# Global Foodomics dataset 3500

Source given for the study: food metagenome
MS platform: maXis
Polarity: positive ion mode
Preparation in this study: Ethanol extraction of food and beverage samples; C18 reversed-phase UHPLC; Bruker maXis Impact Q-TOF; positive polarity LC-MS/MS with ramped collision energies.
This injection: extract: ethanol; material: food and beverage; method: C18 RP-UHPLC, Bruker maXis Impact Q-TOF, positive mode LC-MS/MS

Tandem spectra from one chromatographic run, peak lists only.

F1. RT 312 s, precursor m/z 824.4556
m/z 70.065, Int. 88
m/z 120.079, Int. 72
m/z 166.084, Int. 77
m/z 199.105, Int. 279
m/z 200.137, Int. 68
m/z 217.131, Int. 124
m/z 227.100, Int. 999
m/z 228.102, Int. 123
m/z 245.125, Int. 135
m/z 265.151, Int. 218
m/z 298.172, Int. 82
m/z 326.166, Int. 479
m/z 327.169, Int. 95
m/z 457.281, Int. 111
m/z 471.217, Int. 143
m/z 491.243, Int. 603
m/z 492.245, Int. 183
m/z 505.803, Int. 89
m/z 735.361, Int. 146
m/z 736.362, Int. 73
m/z 743.448, Int. 96
m/z 806.395, Int. 104

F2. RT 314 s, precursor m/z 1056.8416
m/z 86.095, Int. 322
m/z 120.079, Int. 465
m/z 136.073, Int. 833
m/z 169.131, Int. 975
m/z 185.162, Int. 496
m/z 197.125, Int. 999
m/z 213.156, Int. 668
m/z 231.167, Int. 804
m/z 258.104, Int. 474
m/z 292.125, Int. 478
m/z 310.209, Int. 928
m/z 421.166, Int. 454
m/z 441.302, Int. 741
m/z 615.862, Int. 323
m/z 730.942, Int. 856
m/z 731.443, Int. 718
m/z 731.946, Int. 340
m/z 921.496, Int. 477
m/z 921.830, Int. 529
m/z 922.164, Int. 443
m/z 922.498, Int. 364
m/z 985.543, Int. 340

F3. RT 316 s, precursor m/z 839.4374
m/z 169.131, Int. 319
m/z 227.099, Int. 246
m/z 263.138, Int. 115
m/z 292.124, Int. 115
m/z 310.137, Int. 247
m/z 340.185, Int. 161
m/z 342.177, Int. 124
m/z 381.208, Int. 476
m/z 382.210, Int. 114
m/z 409.202, Int. 999
m/z 410.204, Int. 224
m/z 455.260, Int. 172
m/z 480.277, Int. 226
m/z 489.231, Int. 256
m/z 508.271, Int. 878
m/z 509.273, Int. 296
m/z 583.315, Int. 627
m/z 584.319, Int. 204
m/z 607.338, Int. 280
m/z 608.335, Int. 104
m/z 809.410, Int. 141
m/z 810.414, Int. 112

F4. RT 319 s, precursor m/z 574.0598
m/z 70.065, Int. 166
m/z 84.043, Int. 124
m/z 86.094, Int. 298
m/z 120.078, Int. 999
m/z 121.080, Int. 88
m/z 136.074, Int. 970
m/z 169.130, Int. 162
m/z 181.094, Int. 114
m/z 199.180, Int. 82
m/z 230.107, Int. 137
m/z 233.161, Int. 488
m/z 234.165, Int. 160
m/z 249.157, Int. 190
m/z 261.156, Int. 586
m/z 262.160, Int. 124
m/z 277.151, Int. 173
m/z 292.132, Int. 80
m/z 308.117, Int. 91
m/z 374.236, Int. 219
m/z 507.250, Int. 98
m/z 537.274, Int. 82
m/z 572.317, Int. 93

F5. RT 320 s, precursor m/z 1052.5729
m/z 199.105, Int. 101
m/z 217.130, Int. 82
m/z 227.099, Int. 528
m/z 245.124, Int. 106
m/z 265.150, Int. 122
m/z 298.173, Int. 83
m/z 326.167, Int. 504
m/z 327.172, Int. 81
m/z 471.217, Int. 200
m/z 473.231, Int. 80
m/z 491.243, Int. 999
m/z 492.246, Int. 266
m/z 542.255, Int. 78
m/z 570.283, Int. 162
m/z 641.318, Int. 83
m/z 684.892, Int. 68
m/z 735.361, Int. 639
m/z 736.363, Int. 271
m/z 737.367, Int. 75
m/z 806.397, Int. 433
m/z 807.402, Int. 180
m/z 1052.574, Int. 76

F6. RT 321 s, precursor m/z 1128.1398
m/z 120.079, Int. 322
m/z 211.143, Int. 195
m/z 217.129, Int. 337
m/z 231.167, Int. 213
m/z 233.162, Int. 282
m/z 245.125, Int. 352
m/z 258.103, Int. 202
m/z 261.156, Int. 718
m/z 292.124, Int. 301
m/z 374.238, Int. 664
m/z 375.242, Int. 192
m/z 405.207, Int. 219
m/z 421.166, Int. 286
m/z 441.302, Int. 554
m/z 509.308, Int. 251
m/z 665.357, Int. 252
m/z 730.942, Int. 246
m/z 731.446, Int. 193
m/z 794.395, Int. 587
m/z 795.401, Int. 263
m/z 1094.655, Int. 192
m/z 1128.139, Int. 999

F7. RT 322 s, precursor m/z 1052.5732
m/z 199.106, Int. 125
m/z 213.157, Int. 67
m/z 217.133, Int. 66
m/z 227.099, Int. 512
m/z 245.116, Int. 113
m/z 265.152, Int. 113
m/z 298.174, Int. 80
m/z 326.168, Int. 366
m/z 471.216, Int. 201
m/z 472.221, Int. 69
m/z 491.243, Int. 999
m/z 492.249, Int. 210
m/z 542.268, Int. 74
m/z 570.284, Int. 134
m/z 641.318, Int. 85
m/z 649.371, Int. 69
m/z 735.361, Int. 498
m/z 736.365, Int. 154
m/z 737.361, Int. 67
m/z 806.398, Int. 335
m/z 807.407, Int. 136
m/z 1052.580, Int. 75

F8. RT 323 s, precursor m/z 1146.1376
m/z 197.126, Int. 259
m/z 213.157, Int. 307
m/z 226.114, Int. 292
m/z 296.191, Int. 436
m/z 312.187, Int. 231
m/z 340.157, Int. 999
m/z 453.241, Int. 497
m/z 471.321, Int. 334
m/z 523.278, Int. 240
m/z 541.292, Int. 715
m/z 566.325, Int. 370
m/z 583.317, Int. 340
m/z 613.327, Int. 232
m/z 840.465, Int. 581
m/z 840.971, Int. 663
m/z 841.475, Int. 353
m/z 872.501, Int. 252
m/z 926.491, Int. 335
m/z 926.998, Int. 231
m/z 935.543, Int. 268
m/z 988.539, Int. 306
m/z 1037.601, Int. 303

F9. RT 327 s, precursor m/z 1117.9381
m/z 197.125, Int. 141
m/z 227.100, Int. 674
m/z 263.140, Int. 188
m/z 296.194, Int. 186
m/z 340.182, Int. 451
m/z 341.215, Int. 166
m/z 342.178, Int. 158
m/z 369.211, Int. 157
m/z 395.262, Int. 187
m/z 455.261, Int. 334
m/z 472.284, Int. 145
m/z 489.232, Int. 999
m/z 490.233, Int. 369
m/z 541.293, Int. 153
m/z 583.317, Int. 902
m/z 584.319, Int. 328
m/z 780.414, Int. 204
m/z 809.405, Int. 143
m/z 922.494, Int. 186
m/z 943.516, Int. 194
m/z 1071.542, Int. 380
m/z 1072.541, Int. 216

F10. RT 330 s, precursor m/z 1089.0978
m/z 213.157, Int. 201
m/z 226.115, Int. 149
m/z 244.162, Int. 352
m/z 296.193, Int. 178
m/z 340.155, Int. 268
m/z 440.245, Int. 122
m/z 453.240, Int. 162
m/z 523.286, Int. 122
m/z 541.291, Int. 232
m/z 566.322, Int. 160
m/z 583.315, Int. 127
m/z 726.890, Int. 999
m/z 727.391, Int. 954
m/z 727.890, Int. 379
m/z 728.392, Int. 180
m/z 836.478, Int. 126
m/z 870.457, Int. 127
m/z 926.993, Int. 133
m/z 927.497, Int. 137
m/z 935.547, Int. 223
m/z 936.546, Int. 142
m/z 988.530, Int. 222

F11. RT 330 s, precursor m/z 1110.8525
m/z 197.127, Int. 153
m/z 201.122, Int. 163
m/z 230.110, Int. 201
m/z 244.161, Int. 370
m/z 245.125, Int. 155
m/z 296.192, Int. 247
m/z 300.188, Int. 386
m/z 301.189, Int. 131
m/z 340.159, Int. 244
m/z 453.235, Int. 141
m/z 463.249, Int. 214
m/z 541.288, Int. 215
m/z 566.324, Int. 171
m/z 583.320, Int. 150
m/z 613.321, Int. 140
m/z 726.890, Int. 999
m/z 727.392, Int. 868
m/z 727.891, Int. 397
m/z 728.392, Int. 202
m/z 836.471, Int. 139
m/z 870.462, Int. 130
m/z 935.544, Int. 184

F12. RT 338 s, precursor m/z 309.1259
m/z 145.117, Int. 60
m/z 183.065, Int. 182
m/z 201.077, Int. 426
m/z 219.087, Int. 612
m/z 220.090, Int. 52
m/z 237.098, Int. 999
m/z 238.104, Int. 82
m/z 309.130, Int. 146
